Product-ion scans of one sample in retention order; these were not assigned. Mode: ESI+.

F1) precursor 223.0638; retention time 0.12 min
M/Z | Height [%]
223.0612 | 100.0
177.0904 | 15.0
177.0551 | 13.0
163.0760 | 10.4
195.0658 | 9.7
207.0334 | 9.7
181.0495 | 7.0
205.0862 | 6.9
149.0603 | 6.5
165.0914 | 6.1
135.0437 | 4.7
149.0959 | 4.7
163.0393 | 4.7
199.9024 | 4.4
137.8950 | 4.3
121.0649 | 4.3
168.9111 | 3.8
53.0045 | 3.6

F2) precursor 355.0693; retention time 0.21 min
M/Z | Height [%]
91.0568 | 100.0
355.0692 | 56.5
285.0084 | 50.1
303.0195 | 42.6
286.9886 | 36.8
268.9771 | 31.8
304.9975 | 9.5
114.0728 | 8.3
169.9231 | 5.6
241.1042 | 5.4
131.0503 | 5.0
181.0840 | 5.0
71.0816 | 5.0
226.2756 | 4.7
56.9206 | 4.7
258.7344 | 4.6

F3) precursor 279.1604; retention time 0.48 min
M/Z | Height [%]
149.0228 | 100.0
167.0346 | 83.2
233.0809 | 57.0
205.0869 | 50.6
233.1177 | 49.0
191.0706 | 46.8
251.0927 | 45.1
279.1607 | 43.6
177.0915 | 33.7
219.1019 | 26.5
191.1062 | 26.1
195.1033 | 25.3
187.0769 | 24.2
122.0971 | 23.7
194.8401 | 23.4
263.7544 | 22.1
158.8626 | 22.1
78.9258 | 21.1
95.0192 | 21.0

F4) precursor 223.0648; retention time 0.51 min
M/Z | Height [%]
223.0611 | 100.0
207.0319 | 10.1
163.0743 | 10.1
177.0537 | 9.4
205.1221 | 7.4
205.0847 | 7.1
177.1263 | 7.1
177.0899 | 6.8
205.0486 | 6.3
217.0648 | 6.2
195.0638 | 5.8
179.0689 | 5.8
149.0585 | 5.6
165.0897 | 5.6
209.2202 | 3.9
181.1201 | 3.9
128.0238 | 3.7
55.9682 | 3.6
177.2135 | 3.6
135.1166 | 3.4
121.0645 | 3.2

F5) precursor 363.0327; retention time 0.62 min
M/Z | Height [%]
363.0317 | 100.0
270.9846 | 2.8
345.1369 | 1.3
345.1075 | 1.1
142.9381 | 0.7

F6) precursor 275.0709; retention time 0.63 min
M/Z | Height [%]
260.0992 | 100.0
227.1022 | 22.9
257.1284 | 22.2
257.0914 | 14.2

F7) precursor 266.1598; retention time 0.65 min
M/Z | Height [%]
175.0604 | 100.0
248.0926 | 99.5
103.0391 | 97.7
73.0285 | 93.0
248.1291 | 88.2
198.1127 | 80.1

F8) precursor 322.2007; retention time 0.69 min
M/Z | Height [%]
322.2015 | 100.0
304.1118 | 0.9

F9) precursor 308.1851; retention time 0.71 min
M/Z | Height [%]
308.1871 | 100.0
290.1051 | 1.8
262.1059 | 1.1
290.1417 | 0.9
290.1814 | 0.7
291.1363 | 0.6
290.0690 | 0.5
264.1975 | 0.5
262.0706 | 0.5
291.1006 | 0.5

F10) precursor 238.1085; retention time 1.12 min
M/Z | Height [%]
238.1062 | 100.0
178.0856 | 35.9
220.0956 | 5.0
220.1319 | 2.2
220.0598 | 1.9

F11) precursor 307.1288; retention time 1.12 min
M/Z | Height [%]
307.1306 | 100.0
263.1745 | 21.7
289.1193 | 11.2
261.1252 | 3.5
289.0840 | 3.1
245.1642 | 3.0
162.0903 | 2.2
289.1560 | 2.1
261.0917 | 1.5
279.0969 | 1.5
275.1398 | 1.4
245.0923 | 1.3
227.1549 | 1.3
279.1357 | 1.1
263.1375 | 1.1
245.1290 | 1.1
263.1042 | 1.1
290.1040 | 1.0
262.1089 | 1.0
180.1023 | 1.0
247.1086 | 0.9

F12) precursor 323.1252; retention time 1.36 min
M/Z | Height [%]
323.1230 | 100.0
305.1119 | 20.0
277.1172 | 6.0
305.1480 | 5.4
261.1233 | 3.3
306.0964 | 3.2
305.0759 | 2.3
279.1321 | 2.2
287.1012 | 2.1
278.0992 | 1.7
277.0815 | 1.5
263.1010 | 1.5
295.1292 | 1.4
259.1042 | 1.4
260.0891 | 1.2
279.0621 | 1.2
279.0968 | 1.1
234.0748 | 1.0
291.0977 | 1.0
288.0864 | 0.9
233.1275 | 0.9
249.1209 | 0.9
234.1119 | 0.9
243.1121 | 0.9
295.0941 | 0.9
262.1054 | 0.9

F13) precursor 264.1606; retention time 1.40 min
M/Z | Height [%]
264.1583 | 100.0
144.0649 | 24.2
190.0705 | 4.9
246.1112 | 2.9
246.0745 | 1.1

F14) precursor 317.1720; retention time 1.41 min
M/Z | Height [%]
245.1124 | 100.0

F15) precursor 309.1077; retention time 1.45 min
M/Z | Height [%]
309.1099 | 100.0
291.0986 | 26.6
291.1346 | 8.1
273.0860 | 4.6
263.1028 | 3.7
292.0794 | 1.9
265.1170 | 1.8
247.1086 | 1.8
263.1738 | 1.7
281.1166 | 1.6
265.1513 | 1.4
264.0859 | 1.4
263.1380 | 1.3
249.0885 | 1.3
277.1185 | 1.3
180.1021 | 1.1
220.0974 | 1.1

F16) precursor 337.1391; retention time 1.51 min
M/Z | Height [%]
337.1416 | 100.0
319.1302 | 14.7
319.0934 | 8.0
291.0988 | 4.6
291.1347 | 3.2
301.1191 | 2.2
293.1155 | 1.9
293.1501 | 1.8
305.1155 | 1.8
320.1160 | 1.7
309.1100 | 1.6
292.1184 | 1.6
275.1390 | 1.6
277.1195 | 1.5
301.0816 | 1.4
273.0857 | 1.3
263.1034 | 1.3
275.1033 | 1.2
277.0817 | 1.2
319.1654 | 1.2
248.0917 | 1.2
295.0934 | 1.1
302.1043 | 1.1
247.1089 | 1.0
274.0753 | 0.9
185.0937 | 0.9
305.1508 | 0.8
245.1181 | 0.8
274.1079 | 0.7
320.0777 | 0.7
319.0522 | 0.6
292.0834 | 0.6
273.1216 | 0.6
232.0975 | 0.6
119.9700 | 0.6

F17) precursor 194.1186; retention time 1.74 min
M/Z | Height [%]
194.1167 | 100.0
176.0695 | 1.9
166.0853 | 1.3
176.1053 | 0.9
135.0433 | 0.9
148.0750 | 0.8
152.0703 | 0.6
166.0490 | 0.5
176.0336 | 0.5
170.9722 | 0.5

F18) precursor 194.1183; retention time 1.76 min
M/Z | Height [%]
194.1166 | 100.0
176.0691 | 1.6
166.0853 | 1.0
176.1056 | 1.0
166.0488 | 0.8
135.0429 | 0.6
176.0331 | 0.6
148.1114 | 0.5
152.0699 | 0.5

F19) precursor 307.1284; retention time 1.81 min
M/Z | Height [%]
307.1294 | 100.0
289.1183 | 11.3
289.0818 | 2.0
243.0833 | 1.8
245.1273 | 1.7
261.1248 | 1.6
263.1377 | 1.1
261.0915 | 1.0
279.1334 | 1.0
289.1537 | 0.9
290.0996 | 0.9
247.1099 | 0.7
275.1389 | 0.6
263.1026 | 0.6
262.1064 | 0.6
271.1058 | 0.6
279.0995 | 0.5

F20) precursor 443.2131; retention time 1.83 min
M/Z | Height [%]
443.2099 | 100.0
425.1473 | 33.4
379.1113 | 29.0
245.1129 | 20.6
397.1326 | 18.1
281.1116 | 16.6
408.1375 | 14.8
383.1447 | 13.9
417.9914 | 12.0
88.0384 | 11.9
229.1548 | 11.6
353.1015 | 11.5
399.1530 | 11.0
80.8769 | 11.0
297.1089 | 10.5
172.0598 | 10.3
149.9093 | 10.3
284.9623 | 10.3
71.0100 | 10.1
254.0437 | 10.1
211.9266 | 9.8
182.9794 | 9.6
355.9680 | 9.2
61.0898 | 9.0
105.1321 | 8.7
180.9958 | 8.7
89.9345 | 8.6

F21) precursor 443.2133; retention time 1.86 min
M/Z | Height [%]
425.1187 | 100.0
399.1649 | 86.9
397.1372 | 86.3
379.1156 | 84.8
407.1122 | 82.9
425.1942 | 80.0
380.1045 | 79.7
351.1228 | 67.2
245.1132 | 60.6
357.4193 | 60.0
365.0996 | 47.1
203.0684 | 44.0
201.2124 | 42.9
244.1041 | 42.7
381.9290 | 42.5
103.1293 | 42.0
291.1043 | 40.6
267.1354 | 40.5
164.8154 | 39.7
360.3095 | 39.4
198.1519 | 39.0
113.9377 | 36.6
302.1074 | 36.6
112.0750 | 36.3

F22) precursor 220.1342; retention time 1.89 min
M/Z | Height [%]
220.1321 | 100.0
90.0545 | 1.4
202.0848 | 1.3
202.1201 | 1.2
192.1000 | 1.2
202.1066 | 1.1
174.0905 | 0.9
192.0640 | 0.8
184.0968 | 0.8
202.0500 | 0.6
178.0859 | 0.6
55.0325 | 0.5

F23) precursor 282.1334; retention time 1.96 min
M/Z | Height [%]
282.1348 | 100.0
236.1274 | 19.1
224.0910 | 7.5
264.0851 | 5.1
264.1212 | 4.1
240.1217 | 3.3
178.0856 | 3.2
191.1059 | 3.0
151.0749 | 2.9
194.1170 | 2.8
236.0948 | 2.4
149.0958 | 2.4
222.1112 | 1.9
74.0233 | 1.1
218.0806 | 1.1
218.1170 | 1.1
209.1164 | 0.9
246.1118 | 0.9
160.0753 | 0.9
254.0999 | 0.9
172.0592 | 0.8
246.1488 | 0.8

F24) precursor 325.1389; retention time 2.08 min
M/Z | Height [%]
325.1418 | 100.0
307.1306 | 19.2
307.0942 | 6.4
279.1349 | 5.9
289.1189 | 3.8
308.1140 | 3.8
265.1188 | 2.8
279.1008 | 2.7
289.0841 | 2.3
280.1159 | 2.2
261.1232 | 1.8
310.1514 | 1.8
307.1669 | 1.8
262.1059 | 1.8
251.1038 | 1.7
263.1037 | 1.6
293.1134 | 1.5
290.1022 | 1.4
263.1400 | 1.4
281.1527 | 1.4
264.0869 | 1.3
281.1136 | 1.1
297.1451 | 1.1
281.1882 | 1.1
261.0885 | 1.1
236.0927 | 1.1
308.0774 | 1.1
236.1279 | 1.0
247.1097 | 1.0
234.1122 | 0.9
235.1092 | 0.9
264.1258 | 0.9
297.1126 | 0.9
265.0825 | 0.9
251.1403 | 0.8
220.0972 | 0.8

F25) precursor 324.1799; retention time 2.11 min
M/Z | Height [%]
324.1816 | 100.0
306.0987 | 5.5
306.1356 | 3.1
278.0999 | 3.0
307.1266 | 2.0
288.0835 | 1.7
260.0896 | 1.7
264.0847 | 1.2
279.1350 | 1.2
234.1106 | 0.9
288.1236 | 0.9
305.1143 | 0.9
306.0613 | 0.8
232.0974 | 0.8
262.1086 | 0.7
250.1084 | 0.6
278.1412 | 0.6
305.1503 | 0.6
264.1273 | 0.6
296.1129 | 0.6
260.1297 | 0.5
307.0948 | 0.5

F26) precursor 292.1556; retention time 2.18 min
M/Z | Height [%]
292.1559 | 100.0
274.1418 | 4.5
274.1038 | 4.3
246.1100 | 1.8
274.0731 | 1.3
246.0733 | 1.1
264.1196 | 1.0
232.0951 | 0.8
274.1603 | 0.8
218.0811 | 0.7
264.0840 | 0.7
221.0904 | 0.7
275.1049 | 0.7
275.1404 | 0.7
96.0806 | 0.7
228.1023 | 0.6
248.1292 | 0.6
204.1022 | 0.6
247.1083 | 0.5

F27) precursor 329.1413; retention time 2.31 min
M/Z | Height [%]
329.1430 | 100.0
269.1197 | 33.4
179.1060 | 8.3
221.1164 | 7.5
227.1093 | 7.0
285.1509 | 7.0
209.0987 | 6.8
161.0956 | 6.3
133.1006 | 5.7
119.0849 | 2.6
203.1059 | 2.4
195.1374 | 2.1
75.0258 | 2.1
287.1290 | 2.0
225.1296 | 2.0
243.1413 | 1.9
311.1282 | 1.8
151.1111 | 1.8
143.0694 | 1.7
177.1274 | 1.5
61.0103 | 1.5
311.0982 | 1.4
159.1161 | 1.4

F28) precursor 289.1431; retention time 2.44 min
M/Z | Height [%]
271.0705 | 100.0
272.0734 | 7.1
111.0435 | 5.7

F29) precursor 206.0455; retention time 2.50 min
M/Z | Height [%]
206.0442 | 100.0
178.0493 | 32.0
188.1062 | 2.9
178.0851 | 2.0
189.0740 | 1.4
161.0590 | 1.3

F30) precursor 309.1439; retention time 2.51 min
M/Z | Height [%]
309.1456 | 100.0
291.1344 | 13.3
291.0989 | 4.0
263.1388 | 2.2
223.1071 | 2.1
273.1232 | 2.1
247.1445 | 1.8
292.1184 | 1.7
263.1067 | 1.2
277.1169 | 1.2
249.1260 | 1.1
205.0976 | 1.1
206.1025 | 1.0
265.1543 | 1.0
264.1201 | 1.0
291.1705 | 0.9
207.1136 | 0.8
247.1084 | 0.7
265.1178 | 0.7
248.1284 | 0.7
177.1017 | 0.7
281.1172 | 0.7
274.1073 | 0.7
249.0873 | 0.6
250.1081 | 0.5

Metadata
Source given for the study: environmental samples
Instrument: LTQ Orbitrap Elite
Preparation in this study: Seawater dissolved organic matter extracted by PPL solid-phase extraction; DDA LC-MS/MS in positive mode on an LTQ Orbitrap Elite.
Study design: Marine dissolved organic matter was collected from a pier over a diel cycle in 2022 and profiled by non-targeted LC-MS/MS in positive mode.
This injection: method: positive mode DDA LC-MS/MS, LTQ Orbitrap Elite; extract: PPL solid-phase extraction; setting: coastal pier, diel sampling; material: seawater dissolved organic matter
Dataset: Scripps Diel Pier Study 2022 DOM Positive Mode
